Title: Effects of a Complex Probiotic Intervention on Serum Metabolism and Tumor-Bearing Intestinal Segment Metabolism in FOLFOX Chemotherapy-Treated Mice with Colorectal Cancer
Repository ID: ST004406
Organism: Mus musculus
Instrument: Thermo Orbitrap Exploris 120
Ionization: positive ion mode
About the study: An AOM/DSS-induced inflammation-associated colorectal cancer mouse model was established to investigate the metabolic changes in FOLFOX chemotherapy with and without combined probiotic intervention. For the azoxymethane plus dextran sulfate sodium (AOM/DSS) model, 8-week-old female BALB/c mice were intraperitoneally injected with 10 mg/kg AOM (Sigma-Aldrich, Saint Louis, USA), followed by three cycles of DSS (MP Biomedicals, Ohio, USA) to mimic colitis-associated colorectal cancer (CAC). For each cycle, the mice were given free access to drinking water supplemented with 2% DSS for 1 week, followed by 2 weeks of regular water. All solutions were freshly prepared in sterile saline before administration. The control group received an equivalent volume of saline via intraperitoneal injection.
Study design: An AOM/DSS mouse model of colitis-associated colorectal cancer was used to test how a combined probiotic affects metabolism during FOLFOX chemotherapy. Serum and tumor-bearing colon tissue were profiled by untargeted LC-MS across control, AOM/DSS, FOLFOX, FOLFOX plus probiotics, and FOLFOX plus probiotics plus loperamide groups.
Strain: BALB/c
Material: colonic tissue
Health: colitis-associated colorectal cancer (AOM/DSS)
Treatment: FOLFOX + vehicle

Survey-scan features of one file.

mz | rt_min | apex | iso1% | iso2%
191.015 | 2.78 | 1.9e5 | - | -
84.044 | 2.78 | 1.7e5 | - | -
203.150 | 2.78 | 1.6e5 | - | -
246.133 | 2.80 | 1.5e6 | - | -
350.218 | 2.80 | 1.4e6 | 19 | -
260.160 | 2.80 | 9.1e5 | - | -
270.010 | 2.80 | 7.6e5 | - | -
699.574 | 2.80 | 6.7e5 | - | -
228.109 | 2.80 | 6.4e5 | - | -
700.573 | 2.80 | 6.0e5 | - | -
707.562 | 2.80 | 5.9e5 | - | -
457.532 | 2.80 | 5.6e5 | 39 | -
396.022 | 2.80 | 5.3e5 | - | -
205.118 | 2.80 | 5.0e5 | - | -
237.098 | 2.80 | 4.9e5 | - | -
156.077 | 2.80 | 4.2e5 | - | -
332.517 | 2.80 | 4.0e5 | - | -
575.058 | 2.80 | 3.8e5 | - | -
389.032 | 2.80 | 3.4e5 | - | -
646.052 | 2.80 | 3.0e5 | - | -
157.097 | 2.80 | 2.9e5 | - | -
832.575 | 2.80 | 2.6e5 | - | -
184.073 | 2.80 | 2.0e5 | - | -
645.555 | 2.80 | 2.0e5 | - | -
296.135 | 2.80 | 1.9e5 | - | -
825.089 | 2.80 | 1.8e5 | - | -
893.136 | 2.81 | 2.2e6 | 47 | 31
768.121 | 2.81 | 1.9e6 | 59 | 27
697.101 | 2.81 | 1.9e6 | 44 | -
127.021 | 2.81 | 1.5e6 | - | -
148.004 | 2.81 | 1.5e6 | - | -
830.628 | 2.81 | 1.5e6 | 80 | 31
1143.165 | 2.81 | 1.5e6 | 70 | 48
108.011 | 2.81 | 1.3e6 | - | -
542.289 | 2.81 | 1.2e6 | - | -
698.099 | 2.81 | 1.2e6 | 29 | -
822.115 | 2.81 | 1.2e6 | 54 | -
955.643 | 2.81 | 1.0e6 | 87 | -
884.622 | 2.81 | 9.9e5 | 67 | -
1080.658 | 2.81 | 7.7e5 | 78 | -
831.129 | 2.81 | 7.2e5 | 60 | -
127.019 | 2.81 | 7.1e5 | - | -
947.130 | 2.81 | 6.5e5 | 96 | -
163.978 | 2.81 | 6.3e5 | - | -
643.107 | 2.81 | 6.2e5 | - | -
393.077 | 2.81 | 6.0e5 | - | -
246.145 | 2.81 | 5.9e5 | - | -
768.622 | 2.81 | 5.6e5 | 58 | -
893.636 | 2.81 | 5.5e5 | 70 | -
956.144 | 2.81 | 5.3e5 | 169 | -
1009.637 | 2.81 | 5.2e5 | 74 | -
688.587 | 2.81 | 5.1e5 | 56 | -
705.615 | 2.81 | 4.7e5 | 52 | -
630.073 | 2.81 | 4.5e5 | - | -
505.058 | 2.81 | 4.0e5 | - | -
813.602 | 2.81 | 3.7e5 | - | -
1018.650 | 2.81 | 3.7e5 | 92 | -
947.630 | 2.81 | 3.5e5 | 179 | -
814.600 | 2.81 | 3.2e5 | - | -
83.455 | 2.81 | 2.8e5 | - | -
183.076 | 2.81 | 2.5e5 | - | -
701.073 | 2.81 | 2.3e5 | - | -
703.574 | 2.81 | 2.2e5 | - | -
1143.666 | 2.81 | 2.2e5 | - | -
887.598 | 2.81 | 2.1e5 | 148 | -
895.081 | 2.81 | 2.1e5 | - | -
273.018 | 2.81 | 2.0e5 | - | -
190.082 | 2.82 | 6.6e5 | - | -
637.066 | 2.82 | 5.2e5 | - | -
824.587 | 2.82 | 4.6e5 | - | -
148.060 | 2.82 | 4.0e5 | - | -
762.080 | 2.82 | 3.8e5 | 52 | -
770.068 | 2.82 | 3.6e5 | 67 | -
763.079 | 2.82 | 3.5e5 | 41 | -
395.525 | 2.82 | 3.4e5 | - | -
88.039 | 2.82 | 2.0e5 | - | -
395.024 | 2.83 | 1.9e6 | - | -
168.044 | 2.83 | 1.7e6 | - | -
574.557 | 2.83 | 8.8e5 | 57 | -
520.039 | 2.83 | 6.7e5 | - | -
582.546 | 2.83 | 6.4e5 | 40 | -
207.080 | 2.83 | 5.4e5 | - | -
638.064 | 2.83 | 3.8e5 | - | -
175.053 | 2.83 | 3.8e5 | - | -
388.535 | 2.83 | 3.3e5 | - | -
151.625 | 2.83 | 2.5e5 | - | -
826.088 | 2.83 | 2.3e5 | - | -
949.603 | 2.83 | 2.3e5 | - | -
576.057 | 2.83 | 2.2e5 | - | -
513.049 | 2.83 | 2.2e5 | - | -
958.584 | 2.83 | 2.1e5 | - | -
223.006 | 2.83 | 1.9e5 | - | -
449.543 | 2.83 | 1.7e5 | - | -
127.123 | 2.84 | 2.2e6 | 8 | -
773.076 | 2.84 | 1.8e6 | 23 | 35
388.034 | 2.84 | 1.5e6 | - | -
246.022 | 2.84 | 1.2e6 | - | -
84.081 | 2.84 | 1.1e6 | - | -
314.032 | 2.84 | 1.1e6 | 19 | 21
648.058 | 2.84 | 9.5e5 | 39 | 37
664.031 | 2.84 | 4.9e5 | 32 | 30
789.047 | 2.84 | 4.7e5 | - | -
160.097 | 2.84 | 4.6e5 | - | -
153.088 | 2.84 | 3.9e5 | - | -
898.084 | 2.84 | 3.8e5 | 60 | 33
512.050 | 2.84 | 3.7e5 | 47 | -
1023.102 | 2.84 | 3.0e5 | - | -
232.041 | 2.84 | 2.1e5 | - | -
474.251 | 2.84 | 2.0e5 | - | -
524.036 | 2.84 | 1.8e5 | - | -
413.997 | 2.85 | 2.0e6 | - | -
523.048 | 2.85 | 1.6e6 | 11 | 18
276.101 | 2.85 | 1.5e6 | - | -
398.020 | 2.85 | 1.4e6 | 27 | 13
330.010 | 2.85 | 1.2e6 | 8 | -
513.299 | 2.85 | 9.9e5 | 26 | -
539.021 | 2.85 | 8.9e5 | 14 | 28
398.203 | 2.85 | 6.5e5 | - | -
273.006 | 2.85 | 5.7e5 | - | -
156.149 | 2.85 | 4.8e5 | - | -
148.097 | 2.85 | 4.6e5 | - | -
101.071 | 2.85 | 4.3e5 | - | -
718.552 | 2.85 | 3.9e5 | 72 | -
710.564 | 2.85 | 3.4e5 | - | -
914.060 | 2.85 | 3.2e5 | - | -
656.043 | 2.85 | 3.0e5 | 68 | -
585.550 | 2.85 | 2.6e5 | - | -
711.563 | 2.85 | 2.6e5 | - | -
415.993 | 2.85 | 2.6e5 | - | -
593.535 | 2.85 | 2.5e5 | - | -
145.097 | 2.85 | 2.1e5 | - | -
115.086 | 2.85 | 2.0e5 | - | -
781.057 | 2.85 | 1.8e5 | - | -
243.101 | 2.86 | 2.6e6 | 7 | -
398.033 | 2.86 | 1.5e6 | 7 | 12
618.145 | 2.86 | 1.2e6 | - | -
743.159 | 2.86 | 7.9e5 | - | -
868.174 | 2.86 | 4.3e5 | - | -
402.048 | 2.86 | 3.4e5 | - | -
765.141 | 2.86 | 3.0e5 | - | -
325.162 | 2.86 | 2.8e5 | - | -
811.025 | 2.86 | 2.0e5 | - | -
468.516 | 2.86 | 1.9e5 | - | -
795.055 | 2.86 | 1.7e5 | - | -
73.084 | 2.87 | 1.4e6 | - | -
265.070 | 2.87 | 9.7e5 | 16 | 17
288.983 | 2.87 | 7.5e5 | - | -
200.077 | 2.87 | 4.2e5 | - | -
390.085 | 2.87 | 3.8e5 | - | -
253.067 | 2.87 | 3.5e5 | - | -
241.103 | 2.87 | 3.4e5 | - | -
640.114 | 2.87 | 2.1e5 | - | -
686.011 | 2.87 | 1.9e5 | - | -
204.995 | 2.88 | 1.6e6 | - | -
269.160 | 2.88 | 1.6e6 | 10 | -
219.097 | 2.88 | 1.0e6 | - | -
241.079 | 2.88 | 7.6e5 | - | -
147.113 | 2.88 | 5.5e5 | - | -
257.053 | 2.88 | 3.4e5 | - | -
420.000 | 2.88 | 2.8e5 | - | -
294.988 | 2.88 | 2.6e5 | - | -
222.059 | 2.88 | 2.5e5 | - | -
176.164 | 2.88 | 2.1e5 | - | -
70.065 | 2.90 | 2.7e6 | - | -
112.087 | 2.90 | 2.5e6 | 6 | -
242.150 | 2.90 | 9.6e5 | - | -
310.965 | 2.90 | 4.2e5 | - | -
274.274 | 2.90 | 3.7e5 | - | -
278.117 | 2.90 | 3.4e5 | - | -
420.017 | 2.90 | 3.1e5 | - | -
147.168 | 2.90 | 2.6e5 | - | -
435.976 | 2.90 | 2.4e5 | - | -
138.068 | 2.90 | 2.3e5 | - | -
287.052 | 2.90 | 2.2e5 | - | -
326.939 | 2.90 | 1.8e5 | - | -
124.024 | 2.91 | 2.0e6 | - | -
119.118 | 2.91 | 1.9e6 | 6 | -
136.075 | 2.91 | 8.8e5 | - | -
212.103 | 2.91 | 8.7e5 | - | -
232.154 | 2.91 | 7.3e5 | - | -
89.107 | 2.91 | 6.8e5 | - | -
98.975 | 2.91 | 4.4e5 | - | -
101.107 | 2.91 | 3.0e5 | - | -
223.031 | 2.91 | 3.0e5 | - | -
98.071 | 2.91 | 2.6e5 | - | -
245.972 | 2.91 | 2.2e5 | - | -
295.000 | 2.91 | 2.0e5 | - | -
131.094 | 2.91 | 1.9e5 | - | -
316.186 | 2.91 | 1.6e5 | - | -
188.175 | 2.92 | 2.5e6 | - | -
106.086 | 2.92 | 2.5e6 | - | -
83.060 | 2.92 | 1.8e6 | - | -
188.128 | 2.92 | 1.4e6 | - | -
74.096 | 2.92 | 1.3e6 | - | -
169.986 | 2.92 | 1.1e6 | - | -
200.023 | 2.92 | 8.8e5 | - | -
228.098 | 2.92 | 7.7e5 | - | -
85.076 | 2.92 | 7.4e5 | - | -
184.045 | 2.92 | 6.8e5 | - | -
185.960 | 2.92 | 6.5e5 | - | -
192.123 | 2.92 | 5.7e5 | - | -
97.076 | 2.92 | 5.7e5 | - | -
121.099 | 2.92 | 4.9e5 | - | -
164.109 | 2.92 | 4.3e5 | - | -
345.042 | 2.92 | 3.6e5 | - | -
162.112 | 2.92 | 3.5e5 | - | -
433.247 | 2.92 | 2.6e5 | - | -
129.102 | 2.92 | 2.6e5 | - | -
119.049 | 2.92 | 2.4e5 | - | -
332.956 | 2.92 | 2.1e5 | - | -
88.076 | 2.92 | 2.0e5 | - | -
247.176 | 2.92 | 1.9e5 | - | -
316.982 | 2.92 | 1.8e5 | - | -
245.149 | 2.92 | 1.8e5 | - | -
104.992 | 2.92 | 1.8e5 | - | -
309.138 | 2.93 | 2.0e6 | 16 | -
145.133 | 2.93 | 1.8e6 | - | -
166.051 | 2.93 | 1.0e6 | 13 | -
120.096 | 2.93 | 8.7e5 | - | -
188.074 | 2.93 | 7.9e5 | - | -
129.113 | 2.93 | 5.0e5 | - | -
170.063 | 2.93 | 4.9e5 | - | -
184.003 | 2.93 | 4.8e5 | - | -
168.025 | 2.93 | 2.9e5 | - | -
274.187 | 2.93 | 2.5e5 | - | -
111.091 | 2.93 | 1.6e5 | - | -
142.035 | 2.94 | 1.4e6 | - | -
158.012 | 2.94 | 9.2e5 | - | -
220.118 | 2.94 | 9.1e5 | - | -
171.149 | 2.94 | 7.6e5 | - | -
318.191 | 2.94 | 7.3e5 | - | -
274.049 | 2.94 | 3.7e5 | - | -
214.039 | 2.96 | 2.7e6 | - | -
85.030 | 2.96 | 2.5e6 | - | -
198.061 | 2.96 | 2.0e6 | - | -
145.049 | 2.96 | 1.8e6 | - | -
85.028 | 2.96 | 1.7e6 | - | -
130.086 | 2.96 | 1.6e6 | - | -
305.207 | 2.96 | 1.5e6 | - | -
239.087 | 2.96 | 1.4e6 | - | -
255.065 | 2.96 | 1.2e6 | - | -
313.125 | 2.96 | 9.8e5 | - | -
216.072 | 2.96 | 8.1e5 | - | -
144.102 | 2.96 | 7.5e5 | - | -
237.181 | 2.96 | 6.3e5 | - | -
85.027 | 2.96 | 3.9e5 | - | -
179.118 | 2.96 | 2.5e5 | - | -
329.032 | 2.98 | 4.0e5 | - | -
174.123 | 2.98 | 2.9e5 | - | -
102.094 | 2.98 | 2.2e5 | - | -
201.934 | 2.99 | 5.9e5 | - | -
189.179 | 2.99 | 3.6e5 | - | -
75.055 | 2.99 | 3.3e5 | - | -
160.901 | 3.00 | 2.6e6 | - | -
294.929 | 3.00 | 2.1e6 | - | -
203.175 | 3.00 | 1.7e6 | - | -
370.754 | 3.00 | 1.3e6 | - | -
193.980 | 3.00 | 1.0e6 | - | -
196.952 | 3.00 | 5.3e5 | - | -
296.927 | 3.00 | 3.4e5 | - | -
120.966 | 3.00 | 3.3e5 | - | -
376.929 | 3.01 | 2.3e6 | 21 | 31
218.943 | 3.01 | 2.0e6 | - | -
387.936 | 3.01 | 1.9e6 | - | -
438.033 | 3.01 | 1.8e6 | - | -
156.042 | 3.01 | 1.7e6 | - | -
140.047 | 3.01 | 1.6e6 | - | -
392.906 | 3.01 | 1.5e6 | - | -
289.959 | 3.01 | 1.3e6 | - | -
183.005 | 3.01 | 1.2e6 | - | -
139.914 | 3.01 | 1.0e6 | - | -
193.998 | 3.01 | 7.2e5 | - | -
164.128 | 3.01 | 5.5e5 | - | -
356.855 | 3.01 | 5.5e5 | - | -
274.909 | 3.01 | 5.1e5 | - | -
279.111 | 3.01 | 4.6e5 | - | -
389.934 | 3.01 | 4.6e5 | - | -
476.904 | 3.01 | 4.2e5 | - | -
193.961 | 3.01 | 4.2e5 | - | -
375.803 | 3.01 | 3.3e5 | - | -
485.913 | 3.02 | 7.5e5 | - | -
490.883 | 3.02 | 6.6e5 | - | -
166.950 | 3.02 | 6.6e5 | - | -
572.882 | 3.02 | 5.9e5 | - | -
583.890 | 3.02 | 5.7e5 | - | -
416.895 | 3.02 | 5.4e5 | - | -
454.832 | 3.02 | 5.2e5 | - | -
512.740 | 3.02 | 3.6e5 | - | -
516.833 | 3.02 | 3.4e5 | - | -
208.013 | 3.02 | 3.2e5 | - | -
394.904 | 3.02 | 3.1e5 | - | -
389.952 | 3.02 | 3.0e5 | - | -
334.918 | 3.02 | 2.9e5 | - | -
456.830 | 3.02 | 2.3e5 | - | -
140.942 | 3.02 | 1.9e5 | - | -
492.882 | 3.02 | 1.9e5 | - | -
178.883 | 3.02 | 1.7e5 | - | -
192.906 | 3.03 | 2.6e6 | - | -
962.681 | 3.03 | 2.5e6 | - | -
960.691 | 3.03 | 2.2e6 | - | -
920.755 | 3.03 | 1.9e6 | - | -
414.897 | 3.03 | 1.8e6 | - | -
866.690 | 3.03 | 1.8e6 | - | -
318.878 | 3.03 | 1.8e6 | - | -
388.860 | 3.03 | 1.6e6 | - | -
964.664 | 3.03 | 1.4e6 | 35 | -
512.874 | 3.03 | 1.3e6 | - | -
1060.654 | 3.03 | 1.3e6 | - | -
140.936 | 3.03 | 1.2e6 | - | -
767.718 | 3.03 | 1.2e6 | - | -
728.797 | 3.03 | 1.1e6 | - | -
922.754 | 3.03 | 1.0e6 | - | -
736.711 | 3.03 | 9.2e5 | - | -
220.901 | 3.03 | 9.0e5 | - | -
728.761 | 3.03 | 8.4e5 | - | -
804.672 | 3.03 | 8.2e5 | - | -
122.924 | 3.03 | 8.2e5 | - | -
770.682 | 3.03 | 8.0e5 | 26 | -
1062.636 | 3.03 | 7.9e5 | - | -
610.851 | 3.03 | 7.7e5 | - | -
624.750 | 3.03 | 7.6e5 | - | -
432.851 | 3.03 | 7.1e5 | - | -
786.694 | 3.03 | 7.0e5 | - | -
717.739 | 3.03 | 6.3e5 | - | -
514.833 | 3.03 | 6.2e5 | - | -
836.674 | 3.03 | 6.1e5 | - | -
237.892 | 3.03 | 6.0e5 | - | -
112.896 | 3.03 | 5.6e5 | - | -
934.652 | 3.03 | 5.4e5 | - | -
294.879 | 3.03 | 5.4e5 | - | -
194.905 | 3.03 | 5.4e5 | - | -
320.876 | 3.03 | 5.4e5 | - | -
1064.623 | 3.03 | 5.3e5 | - | -
335.868 | 3.03 | 5.2e5 | - | -
722.727 | 3.03 | 5.2e5 | - | -
490.833 | 3.03 | 5.2e5 | - | -
738.696 | 3.03 | 4.8e5 | - | -
837.666 | 3.03 | 4.8e5 | - | -
769.693 | 3.03 | 4.7e5 | - | -
612.811 | 3.03 | 4.4e5 | - | -
708.694 | 3.03 | 4.3e5 | - | -
433.845 | 3.03 | 4.0e5 | - | -
650.786 | 3.03 | 4.0e5 | - | -
817.694 | 3.03 | 3.9e5 | - | -
514.872 | 3.03 | 3.8e5 | - | -
838.654 | 3.03 | 3.8e5 | - | -
588.859 | 3.03 | 3.4e5 | - | -
534.825 | 3.03 | 3.2e5 | - | -
416.855 | 3.03 | 3.2e5 | - | -
708.828 | 3.03 | 3.2e5 | - | -
574.881 | 3.03 | 3.1e5 | - | -
614.812 | 3.03 | 3.1e5 | - | -
906.618 | 3.03 | 2.9e5 | - | -
837.176 | 3.03 | 2.7e5 | - | -
670.859 | 3.03 | 2.4e5 | - | -
83.224 | 3.03 | 2.2e5 | - | -
222.900 | 3.03 | 2.0e5 | - | -
124.922 | 3.03 | 1.8e5 | - | -
428.795 | 3.04 | 2.7e6 | 8 | 43
668.737 | 3.04 | 2.1e6 | 27 | 72
274.852 | 3.04 | 1.7e6 | - | -
532.805 | 3.04 | 1.5e6 | - | -
768.701 | 3.04 | 1.5e6 | - | -
334.873 | 3.04 | 1.3e6 | - | -
608.718 | 3.04 | 1.2e6 | - | -
474.803 | 3.04 | 1.1e6 | - | -
806.649 | 3.04 | 9.5e5 | - | -
376.825 | 3.04 | 9.3e5 | - | -
526.772 | 3.04 | 8.8e5 | - | -
474.906 | 3.04 | 8.4e5 | 33 | -
378.842 | 3.04 | 8.3e5 | - | -
966.645 | 3.04 | 8.1e5 | 32 | -
706.695 | 3.04 | 7.3e5 | - | -
610.720 | 3.04 | 6.4e5 | - | -
534.805 | 3.04 | 5.6e5 | - | -
808.640 | 3.04 | 5.3e5 | - | -
634.765 | 3.04 | 5.3e5 | - | -
886.653 | 3.04 | 4.7e5 | - | -
390.858 | 3.04 | 4.3e5 | - | -
536.785 | 3.04 | 4.0e5 | - | -
672.723 | 3.04 | 3.9e5 | - | -
732.740 | 3.04 | 3.6e5 | - | -
552.809 | 3.04 | 3.6e5 | - | -
476.782 | 3.04 | 2.9e5 | - | -
334.814 | 3.04 | 2.6e5 | - | -
178.862 | 3.04 | 2.4e5 | - | -
212.068 | 3.04 | 2.4e5 | - | -
138.931 | 3.04 | 2.3e5 | - | -
432.792 | 3.04 | 2.3e5 | - | -
293.858 | 3.04 | 2.3e5 | - | -
79.990 | 3.04 | 2.2e5 | - | -
77.928 | 3.04 | 2.2e5 | - | -
362.904 | 3.04 | 2.2e5 | - | -
630.782 | 3.05 | 2.7e6 | 18 | 43
180.871 | 3.05 | 2.2e6 | - | -
374.809 | 3.05 | 1.3e6 | - | -
632.761 | 3.05 | 1.1e6 | - | -
182.888 | 3.05 | 1.1e6 | - | -
670.719 | 3.05 | 1.0e6 | - | -
570.760 | 3.05 | 8.8e5 | 26 | 40
